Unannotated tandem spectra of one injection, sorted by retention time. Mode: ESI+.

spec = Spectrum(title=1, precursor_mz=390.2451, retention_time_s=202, mz_array=np.array([140.052, 145.099, 159.117, 169.102, 288.177, 340.208, 341.206, 358.218, 372.176, 372.234, 373.237, 374.236, 388.220, 390.243]), intensity_array=np.array([8, 10, 11, 7, 10, 12, 7, 8, 9, 100, 23, 10, 10, 22]))

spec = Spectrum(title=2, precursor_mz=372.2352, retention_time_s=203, mz_array=np.array([105.070, 131.082, 133.103, 137.039, 143.087, 145.102, 149.107, 152.050, 154.079, 219.098, 288.183, 340.208, 372.235]), intensity_array=np.array([13, 15, 10, 6, 13, 6, 7, 5, 8, 7, 16, 6, 100]))

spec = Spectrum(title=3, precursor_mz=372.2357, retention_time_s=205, mz_array=np.array([91.058, 105.070, 117.071, 119.081, 131.080, 133.097, 140.051, 143.083, 155.086, 157.103, 163.018, 288.178, 340.211, 372.234]), intensity_array=np.array([9, 11, 7, 7, 7, 8, 12, 12, 8, 10, 6, 9, 9, 100]))

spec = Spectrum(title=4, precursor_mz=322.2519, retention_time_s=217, mz_array=np.array([102.051, 105.070, 160.051, 174.116, 218.186, 219.197, 322.251]), intensity_array=np.array([7, 39, 7, 7, 14, 5, 100]))

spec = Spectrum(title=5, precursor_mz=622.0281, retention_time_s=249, mz_array=np.array([287.948, 331.948, 351.953, 373.965, 413.975, 458.969, 475.989, 477.986, 478.975, 499.132, 540.005, 558.022, 591.267, 622.029]), intensity_array=np.array([6, 8, 7, 11, 7, 9, 22, 17, 5, 8, 15, 10, 8, 100]))

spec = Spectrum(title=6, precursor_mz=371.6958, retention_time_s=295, mz_array=np.array([107.091, 121.065, 134.095, 140.052, 223.056, 284.151, 303.103, 308.145, 309.150, 311.082, 316.035, 327.166, 343.237, 371.695]), intensity_array=np.array([8, 34, 9, 10, 7, 12, 7, 8, 8, 8, 7, 10, 8, 100]))

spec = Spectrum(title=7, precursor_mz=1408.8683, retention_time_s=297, mz_array=np.array([134.097, 294.178, 340.227, 341.229, 411.266, 496.316, 496.474, 497.319, 498.320, 687.410, 688.415, 689.420, 704.439, 705.444]), intensity_array=np.array([11, 9, 96, 25, 9, 100, 4, 38, 8, 100, 34, 16, 20, 6]))

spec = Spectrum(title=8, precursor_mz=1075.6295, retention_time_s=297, mz_array=np.array([371.694, 372.201, 496.313, 541.812, 723.410, 723.770, 723.915, 724.416, 724.909, 725.423, 725.907, 726.920, 749.399]), intensity_array=np.array([21, 5, 4, 7, 100, 5, 91, 61, 13, 9, 10, 5, 6]))

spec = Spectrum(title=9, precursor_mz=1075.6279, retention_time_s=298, mz_array=np.array([371.689, 372.190, 723.412, 723.571, 723.914, 724.314, 724.415, 724.917, 725.402, 726.409, 748.392, 1075.631]), intensity_array=np.array([5, 6, 71, 6, 100, 6, 29, 23, 7, 6, 6, 5]))

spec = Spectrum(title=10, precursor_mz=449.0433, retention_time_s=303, mz_array=np.array([134.097, 135.099, 154.061, 173.026, 188.053, 189.055, 190.049, 191.064, 219.095, 220.095, 263.997, 406.045, 449.046]), intensity_array=np.array([27, 6, 6, 15, 100, 21, 18, 7, 56, 9, 5, 5, 7]))

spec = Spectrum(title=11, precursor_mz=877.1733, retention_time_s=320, mz_array=np.array([173.038, 219.092, 356.153, 391.124, 393.110, 413.106, 414.110, 415.103, 416.109, 449.081, 450.087, 451.078, 452.082, 453.075]), intensity_array=np.array([7, 8, 7, 8, 7, 47, 7, 27, 7, 100, 18, 70, 12, 11]))

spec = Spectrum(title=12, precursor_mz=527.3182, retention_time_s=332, mz_array=np.array([526.493, 527.196, 527.316]), intensity_array=np.array([5, 6, 100]))

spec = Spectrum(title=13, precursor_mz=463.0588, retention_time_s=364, mz_array=np.array([134.097, 143.025, 144.032, 145.023, 179.003, 181.000, 188.052, 206.996, 208.994, 219.095, 220.097, 242.972, 244.971, 246.969]), intensity_array=np.array([93, 26, 11, 11, 33, 45, 22, 22, 16, 100, 20, 38, 65, 10]))

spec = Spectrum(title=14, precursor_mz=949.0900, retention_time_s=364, mz_array=np.array([391.108, 447.067, 448.069, 449.063, 450.065, 451.061, 452.060, 483.044, 484.044, 485.040, 486.043, 487.038, 488.039, 489.033]), intensity_array=np.array([6, 80, 26, 92, 18, 24, 8, 44, 20, 100, 35, 44, 15, 11]))

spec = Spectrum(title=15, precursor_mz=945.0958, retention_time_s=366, mz_array=np.array([447.067, 448.070, 449.064, 450.067, 451.062, 483.044, 484.046, 485.040, 486.043, 487.037]), intensity_array=np.array([76, 16, 47, 9, 6, 100, 16, 81, 12, 15]))

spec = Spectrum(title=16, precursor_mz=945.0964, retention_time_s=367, mz_array=np.array([389.107, 447.067, 448.070, 449.065, 450.066, 451.061, 483.044, 484.046, 485.042, 486.043, 487.038]), intensity_array=np.array([5, 96, 17, 56, 10, 6, 100, 21, 97, 16, 21]))

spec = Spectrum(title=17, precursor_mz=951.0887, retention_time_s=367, mz_array=np.array([447.066, 448.071, 449.064, 450.066, 451.062, 452.064, 483.043, 484.045, 485.041, 486.043, 487.038, 488.040, 489.035]), intensity_array=np.array([37, 10, 73, 18, 20, 4, 22, 8, 100, 24, 70, 14, 8]))

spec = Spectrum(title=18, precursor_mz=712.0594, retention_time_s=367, mz_array=np.array([188.052, 219.095, 389.102, 425.086, 444.057, 445.056, 446.059, 447.053, 463.038, 463.549, 464.048, 499.007, 501.005, 712.059]), intensity_array=np.array([12, 17, 10, 11, 56, 100, 60, 14, 10, 8, 11, 16, 12, 17]))

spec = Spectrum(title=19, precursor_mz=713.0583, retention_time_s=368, mz_array=np.array([188.052, 219.094, 353.132, 425.087, 444.060, 445.057, 446.055, 447.055, 448.551, 463.048, 464.035, 499.010, 501.007, 713.063]), intensity_array=np.array([17, 15, 8, 11, 62, 100, 95, 20, 8, 9, 15, 18, 18, 12]))

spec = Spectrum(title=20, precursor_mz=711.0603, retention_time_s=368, mz_array=np.array([188.052, 241.020, 342.236, 343.247, 389.102, 419.057, 443.987, 444.056, 445.056, 446.057, 447.055, 499.009, 501.004, 693.065]), intensity_array=np.array([13, 11, 7, 8, 8, 8, 7, 78, 100, 34, 20, 21, 28, 8]))

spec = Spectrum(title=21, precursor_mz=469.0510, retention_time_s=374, mz_array=np.array([134.096, 135.101, 145.024, 180.999, 182.995, 188.052, 189.056, 210.990, 219.095, 220.097, 221.089, 246.968, 247.971, 248.966]), intensity_array=np.array([100, 43, 33, 24, 63, 27, 26, 53, 83, 59, 53, 68, 28, 46]))

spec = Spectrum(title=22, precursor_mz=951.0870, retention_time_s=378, mz_array=np.array([391.104, 447.066, 448.070, 449.063, 450.066, 451.062, 452.061, 483.043, 484.044, 485.041, 486.040, 487.036, 488.038, 489.039]), intensity_array=np.array([8, 49, 18, 100, 22, 28, 9, 29, 10, 82, 30, 67, 13, 12]))

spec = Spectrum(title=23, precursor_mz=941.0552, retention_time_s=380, mz_array=np.array([447.066, 448.068, 449.064, 483.044, 484.044, 485.040, 486.039]), intensity_array=np.array([100, 21, 26, 80, 18, 34, 4]))

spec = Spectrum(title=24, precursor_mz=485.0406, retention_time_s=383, mz_array=np.array([134.095, 143.025, 145.024, 179.003, 188.050, 206.997, 268.134, 353.123, 447.067, 448.068, 449.061, 450.064, 483.042, 485.040]), intensity_array=np.array([11, 11, 17, 19, 26, 13, 10, 10, 100, 29, 63, 19, 58, 57]))

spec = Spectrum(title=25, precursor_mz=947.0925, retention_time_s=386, mz_array=np.array([389.109, 447.067, 448.070, 449.000, 449.062, 450.064, 451.063, 452.062, 483.044, 484.046, 485.040, 486.043, 487.037, 943.980]), intensity_array=np.array([12, 100, 28, 7, 88, 16, 14, 10, 68, 30, 92, 32, 41, 7]))

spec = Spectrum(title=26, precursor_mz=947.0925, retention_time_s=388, mz_array=np.array([134.095, 389.107, 447.065, 448.070, 449.064, 450.066, 451.058, 483.044, 484.043, 485.039, 486.040, 487.037, 488.039, 944.007]), intensity_array=np.array([11, 13, 100, 39, 78, 44, 16, 52, 18, 100, 60, 27, 20, 18]))

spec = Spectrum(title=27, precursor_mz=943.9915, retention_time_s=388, mz_array=np.array([425.086, 445.026, 447.022, 447.067, 448.066, 449.061, 450.067, 451.063, 483.044, 484.045, 485.043, 486.043, 487.035, 943.990]), intensity_array=np.array([7, 9, 11, 68, 20, 35, 7, 12, 100, 21, 46, 10, 10, 26]))

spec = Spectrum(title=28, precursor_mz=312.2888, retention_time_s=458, mz_array=np.array([109.102, 211.198, 252.267, 253.250, 254.256, 255.251, 293.240, 299.188, 312.288]), intensity_array=np.array([5, 5, 5, 69, 23, 4, 5, 5, 100]))

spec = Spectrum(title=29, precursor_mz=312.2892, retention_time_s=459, mz_array=np.array([95.087, 109.102, 252.267, 253.251, 254.256, 270.276, 312.288]), intensity_array=np.array([4, 3, 10, 72, 26, 5, 100]))

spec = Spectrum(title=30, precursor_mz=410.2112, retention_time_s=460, mz_array=np.array([116.034, 153.060, 389.206, 408.210, 410.212]), intensity_array=np.array([6, 6, 6, 8, 100]))

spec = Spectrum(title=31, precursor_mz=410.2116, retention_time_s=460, mz_array=np.array([97.019, 117.066, 166.068, 378.199, 408.210, 410.211]), intensity_array=np.array([4, 3, 5, 3, 4, 100]))

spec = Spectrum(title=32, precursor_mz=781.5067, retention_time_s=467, mz_array=np.array([95.083, 121.060, 224.109, 309.210, 325.236, 326.241, 467.109, 492.146, 495.293, 496.300, 527.285, 528.281, 779.508, 781.507]), intensity_array=np.array([7, 7, 7, 7, 7, 7, 7, 8, 23, 7, 17, 10, 7, 100]))

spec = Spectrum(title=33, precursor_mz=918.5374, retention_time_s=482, mz_array=np.array([454.906, 545.950, 677.975, 789.987, 790.985, 900.524]), intensity_array=np.array([29, 26, 75, 100, 26, 24]))

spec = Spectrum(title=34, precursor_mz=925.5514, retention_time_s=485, mz_array=np.array([239.941, 291.189, 291.947, 319.191, 545.952, 565.974, 566.956, 658.354, 677.971, 789.983, 922.013, 923.013, 924.018, 925.547]), intensity_array=np.array([6, 9, 5, 6, 6, 5, 6, 7, 10, 7, 100, 66, 21, 14]))

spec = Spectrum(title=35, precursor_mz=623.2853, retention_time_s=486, mz_array=np.array([476.220, 487.242, 493.269, 503.240, 515.245, 521.254, 531.238, 532.247, 549.248, 550.250, 559.232, 560.236, 591.260, 623.289]), intensity_array=np.array([15, 9, 10, 15, 24, 22, 47, 12, 56, 30, 21, 23, 26, 100]))

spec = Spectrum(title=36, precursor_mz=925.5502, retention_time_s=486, mz_array=np.array([657.354, 677.979, 789.935, 789.978, 790.997, 921.887, 922.009, 922.370, 923.014, 924.022, 925.541]), intensity_array=np.array([4, 9, 4, 10, 4, 5, 100, 4, 57, 13, 11]))

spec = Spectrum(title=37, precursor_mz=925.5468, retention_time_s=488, mz_array=np.array([565.955, 789.988, 922.010, 922.908, 923.014, 924.013, 925.536]), intensity_array=np.array([5, 6, 100, 5, 37, 15, 8]))

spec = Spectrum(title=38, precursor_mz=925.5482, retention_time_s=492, mz_array=np.array([229.911, 567.322, 677.978, 789.990, 895.689, 922.010, 922.720, 923.012, 923.114, 924.019, 925.548]), intensity_array=np.array([5, 4, 7, 12, 6, 100, 5, 54, 6, 8, 13]))

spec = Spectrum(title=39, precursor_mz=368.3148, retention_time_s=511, mz_array=np.array([97.010, 112.024, 117.068, 145.102, 152.052, 164.031, 164.052, 178.065, 179.075, 192.083, 204.075, 218.097, 340.208, 368.315]), intensity_array=np.array([20, 17, 29, 17, 63, 23, 18, 31, 17, 16, 16, 75, 100, 47]))

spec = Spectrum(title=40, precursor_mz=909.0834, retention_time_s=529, mz_array=np.array([119.072, 128.060, 134.097, 135.100, 150.986, 188.052, 189.054, 190.051, 219.095, 690.981, 905.087, 906.097, 907.090, 909.083]), intensity_array=np.array([9, 7, 38, 9, 7, 100, 23, 6, 27, 9, 10, 6, 15, 27]))

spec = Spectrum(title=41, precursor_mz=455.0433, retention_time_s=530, mz_array=np.array([116.059, 134.096, 135.100, 161.182, 173.028, 186.043, 188.052, 189.056, 219.097, 244.170, 254.115]), intensity_array=np.array([5, 14, 6, 8, 12, 12, 100, 6, 14, 7, 7]))

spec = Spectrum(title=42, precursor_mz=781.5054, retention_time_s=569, mz_array=np.array([127.039, 311.258, 312.266, 391.279, 392.280, 413.266, 495.293, 527.281, 528.277, 581.462, 777.512, 778.497, 779.529, 781.506]), intensity_array=np.array([11, 9, 8, 11, 8, 17, 20, 21, 9, 7, 7, 7, 9, 100]))

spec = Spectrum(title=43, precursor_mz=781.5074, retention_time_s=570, mz_array=np.array([127.039, 343.242, 495.293, 496.292, 510.306, 511.295, 527.280, 547.458, 569.326, 693.991, 777.515, 778.511, 779.522, 781.509]), intensity_array=np.array([10, 11, 16, 21, 9, 11, 30, 12, 11, 12, 32, 34, 46, 100]))

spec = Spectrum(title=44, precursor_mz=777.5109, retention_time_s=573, mz_array=np.array([109.101, 127.110, 291.192, 311.259, 313.273, 343.246, 344.254, 495.290, 509.268, 509.309, 527.284, 579.460, 580.462, 777.510]), intensity_array=np.array([12, 31, 17, 41, 13, 29, 11, 27, 11, 33, 15, 29, 10, 100]))

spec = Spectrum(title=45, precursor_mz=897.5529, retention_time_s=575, mz_array=np.array([163.059, 210.192, 233.221, 283.227, 284.230, 325.275, 326.275, 365.122, 509.315, 534.461, 629.319, 671.356, 672.366, 897.554]), intensity_array=np.array([6, 7, 6, 10, 8, 23, 15, 9, 10, 7, 22, 28, 8, 100]))

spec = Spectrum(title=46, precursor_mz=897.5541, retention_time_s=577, mz_array=np.array([283.225, 284.229, 325.269, 326.275, 467.266, 534.449, 552.474, 629.313, 630.319, 671.362, 672.370, 673.362, 735.501, 897.556]), intensity_array=np.array([26, 6, 20, 10, 8, 7, 5, 15, 7, 25, 7, 6, 7, 100]))

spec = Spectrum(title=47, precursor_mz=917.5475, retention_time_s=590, mz_array=np.array([127.042, 311.259, 316.131, 345.140, 473.304, 547.251, 659.350, 783.451, 886.978, 912.573, 913.576, 914.575, 915.583, 917.534]), intensity_array=np.array([12, 11, 15, 12, 13, 12, 13, 10, 14, 12, 100, 46, 27, 19]))

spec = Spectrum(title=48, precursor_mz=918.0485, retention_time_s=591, mz_array=np.array([149.141, 473.310, 537.353, 537.399, 913.581, 914.579, 918.055]), intensity_array=np.array([24, 22, 50, 23, 100, 57, 22]))

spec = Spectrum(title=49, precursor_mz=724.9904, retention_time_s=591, mz_array=np.array([113.097, 117.092, 121.104, 175.132, 237.220, 311.258, 312.260, 547.473, 548.470, 565.479, 710.524, 721.493, 721.559, 722.513]), intensity_array=np.array([8, 9, 9, 9, 9, 100, 29, 31, 9, 9, 7, 10, 8, 9]))

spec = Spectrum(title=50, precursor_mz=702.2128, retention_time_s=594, mz_array=np.array([223.061, 225.044, 266.999, 281.048, 285.009, 297.079, 299.062, 355.068, 359.027, 371.101, 429.087, 430.094, 445.119, 446.119]), intensity_array=np.array([42, 38, 28, 41, 52, 23, 42, 48, 34, 100, 28, 21, 36, 22]))

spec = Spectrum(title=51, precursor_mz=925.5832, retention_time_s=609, mz_array=np.array([150.106, 311.265, 325.268, 326.275, 445.280, 565.961, 677.979, 789.987, 790.987, 921.887, 922.009, 923.006, 924.023, 925.587]), intensity_array=np.array([6, 5, 6, 7, 5, 8, 6, 12, 6, 7, 100, 48, 12, 46]))

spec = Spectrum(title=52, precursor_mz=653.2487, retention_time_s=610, mz_array=np.array([95.048, 105.072, 109.097, 134.095, 139.033, 171.120, 188.053, 189.055, 190.046, 219.096, 238.266, 298.249, 522.484, 653.248]), intensity_array=np.array([5, 5, 5, 9, 5, 5, 100, 33, 6, 7, 5, 5, 5, 12]))

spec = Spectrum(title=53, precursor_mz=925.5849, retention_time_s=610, mz_array=np.array([145.052, 250.903, 325.277, 562.487, 657.333, 677.978, 763.529, 789.986, 922.006, 922.177, 923.017, 924.014, 925.588]), intensity_array=np.array([4, 4, 8, 5, 5, 6, 4, 5, 100, 5, 34, 9, 27]))

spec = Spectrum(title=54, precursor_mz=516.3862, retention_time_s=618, mz_array=np.array([98.009, 105.071, 133.065, 134.019, 139.046, 140.053, 145.099, 147.082, 166.071, 178.069, 248.110, 255.119, 498.379, 516.386]), intensity_array=np.array([8, 12, 6, 6, 10, 9, 10, 6, 9, 8, 11, 6, 8, 100]))

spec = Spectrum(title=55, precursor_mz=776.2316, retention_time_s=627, mz_array=np.array([167.054, 223.062, 224.066, 285.009, 299.062, 355.067, 356.071, 357.068, 359.029, 360.029, 371.100, 372.102, 429.087, 445.115]), intensity_array=np.array([24, 43, 24, 40, 69, 38, 26, 37, 39, 32, 100, 26, 25, 93]))

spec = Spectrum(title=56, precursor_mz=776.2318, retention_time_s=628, mz_array=np.array([167.054, 223.062, 225.040, 285.010, 297.078, 299.060, 300.061, 355.069, 356.071, 357.068, 359.025, 371.100, 372.101, 445.117]), intensity_array=np.array([28, 54, 29, 60, 26, 100, 24, 74, 32, 33, 42, 94, 39, 64]))

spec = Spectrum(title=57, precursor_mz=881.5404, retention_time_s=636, mz_array=np.array([252.160, 465.242, 537.233, 538.248, 565.182, 565.278, 566.283, 567.293, 568.295, 569.312, 611.284, 612.289, 613.289, 881.543]), intensity_array=np.array([8, 7, 8, 15, 7, 35, 18, 23, 8, 7, 86, 47, 14, 100]))

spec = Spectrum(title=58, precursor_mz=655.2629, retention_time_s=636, mz_array=np.array([107.081, 122.973, 134.102, 173.026, 187.868, 188.052, 189.050, 219.089, 262.171, 357.208, 655.259]), intensity_array=np.array([4, 6, 8, 7, 5, 100, 5, 8, 5, 5, 12]))

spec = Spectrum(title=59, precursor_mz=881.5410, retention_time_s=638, mz_array=np.array([153.072, 538.254, 551.268, 565.279, 566.283, 567.293, 568.301, 569.290, 593.271, 611.287, 612.289, 613.293, 808.510, 881.543]), intensity_array=np.array([7, 11, 8, 18, 32, 33, 17, 6, 8, 77, 36, 9, 11, 100]))

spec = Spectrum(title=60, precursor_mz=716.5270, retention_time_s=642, mz_array=np.array([97.012, 121.102, 163.109, 166.068, 285.241, 311.255, 358.217, 372.236, 373.234, 390.245, 391.247, 392.247, 521.454, 716.528]), intensity_array=np.array([6, 7, 6, 9, 22, 11, 20, 31, 9, 100, 28, 6, 12, 29]))

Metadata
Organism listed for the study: Alcyonacea
Mass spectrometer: maXis 4G
Preparation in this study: Extracts analysed on a maXis 4G Q-TOF mass spectrometer.
Method: maXis 4G, LC-MS/MS
Dataset: SIO coral
Keywords: coral
